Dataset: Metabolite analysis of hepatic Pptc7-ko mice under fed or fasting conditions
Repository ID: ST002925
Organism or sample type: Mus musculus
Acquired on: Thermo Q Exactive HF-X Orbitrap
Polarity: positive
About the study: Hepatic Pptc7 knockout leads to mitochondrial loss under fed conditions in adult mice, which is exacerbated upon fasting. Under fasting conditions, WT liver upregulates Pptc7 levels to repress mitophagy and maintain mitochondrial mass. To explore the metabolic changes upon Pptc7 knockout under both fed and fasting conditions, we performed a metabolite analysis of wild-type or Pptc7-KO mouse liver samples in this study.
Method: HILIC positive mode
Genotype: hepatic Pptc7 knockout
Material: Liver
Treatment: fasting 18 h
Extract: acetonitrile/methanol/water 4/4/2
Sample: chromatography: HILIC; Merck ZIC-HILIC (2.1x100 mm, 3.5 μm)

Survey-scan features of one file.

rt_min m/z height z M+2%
8.07 717.0598 3.4e5 - -
8.07 709.0717 3.1e5 - -
8.07 147.0761 3.1e5 - -
8.08 149.1071 5.8e5 - -
8.08 538.3860 4.2e5 1 -
8.08 566.3209 4.0e5 - -
8.10 220.1175 3.1e6 1 -
8.10 111.0919 1.3e6 - -
8.10 137.0456 4.4e5 - -
8.10 430.3523 3.8e5 - -
8.10 428.3369 3.5e5 - -
8.11 546.3523 3.6e6 1 -
8.11 360.2737 3.3e6 - -
8.11 358.2580 3.1e6 1 -
8.11 708.5099 1.6e6 1 -
8.11 152.0704 1.5e6 - -
8.11 118.0863 9.8e5 - -
8.11 222.1519 9.4e5 - -
8.11 229.1431 8.4e5 - -
8.11 202.1434 8.1e5 - -
8.11 415.2105 8.0e5 - -
8.11 439.3241 5.8e5 - -
8.11 85.0288 5.4e5 - -
8.11 100.0872 5.0e5 - -
8.11 305.1600 4.9e5 - -
8.11 189.1230 3.6e5 - -
8.11 238.9866 3.1e5 - -
8.12 274.2735 1.3e6 1 -
8.12 310.1990 1.2e6 - -
8.12 484.3622 5.9e5 - -
8.12 398.2896 5.8e5 - -
8.12 460.2684 5.8e5 - -
8.12 400.3062 5.6e5 - -
8.12 211.0120 5.4e5 - -
8.12 356.2421 4.7e5 - -
8.12 574.3157 4.4e5 - -
8.12 244.2631 4.0e5 - -
8.12 302.3048 3.4e5 - -
8.13 473.2639 1.9e6 1 -
8.13 558.2946 1.4e6 - -
8.13 402.3208 9.5e5 1 -
8.13 532.3365 8.4e5 1 -
8.13 618.3066 6.4e5 - -
8.13 508.3402 5.3e5 - -
8.13 242.0995 4.1e5 - -
8.13 275.1094 3.2e5 - -
8.13 244.9536 3.1e5 - -
8.14 578.3291 1.8e6 1 15
8.14 603.2965 1.7e6 1 -
8.14 576.2797 1.6e6 1 37
8.14 685.4344 1.6e6 - -
8.14 515.3121 1.4e6 2 -
8.14 202.9689 1.2e6 - -
8.14 284.9718 1.0e6 - -
8.14 991.6704 1.0e6 1 -
8.14 616.2885 9.9e5 - -
8.14 351.0008 8.0e5 - -
8.14 478.3280 7.8e5 - -
8.14 79.9902 7.6e5 - -
8.14 624.3239 7.1e5 - -
8.14 437.1917 6.7e5 - -
8.14 332.2422 6.6e5 - -
8.14 497.0552 6.4e5 - -
8.14 527.3122 6.0e5 - -
8.14 398.2408 5.8e5 - -
8.14 701.4079 5.7e5 1 -
8.14 184.0729 5.4e5 - -
8.14 554.3916 5.3e5 - -
8.14 621.3031 5.3e5 - -
8.14 495.6137 5.2e5 - -
8.14 433.0039 4.4e5 - -
8.14 540.3049 4.2e5 - -
8.14 135.0027 4.2e5 - -
8.14 350.1858 3.9e5 - -
8.14 426.9868 3.6e5 - -
8.14 726.4604 3.5e5 - -
8.14 229.1543 3.2e5 - -
8.14 600.3240 3.0e6 1 19
8.14 594.3069 2.5e6 1 -
8.14 516.3049 1.9e6 1 -
8.14 288.1597 8.3e5 2 -
8.14 410.2888 7.5e5 1 -
8.14 459.2472 7.4e5 - -
8.14 507.3234 7.2e5 2 -
8.14 408.2712 6.0e5 - -
8.14 207.1125 5.2e5 - -
8.14 288.2527 4.6e5 - -
8.14 453.1660 4.6e5 - -
8.14 682.3232 3.3e5 - -
8.15 286.2007 2.4e6 1 -
8.15 228.0215 3.8e5 - -
8.15 241.0251 3.2e5 - -
8.15 363.1617 3.1e5 - -
8.16 482.3235 2.4e6 1 -
8.16 344.9839 1.3e6 - -
8.16 125.1073 9.2e5 - -
8.16 583.3236 7.5e5 - -
8.16 504.3052 6.0e5 - -
8.16 135.1208 4.5e5 - -
8.16 406.2556 4.0e5 - -
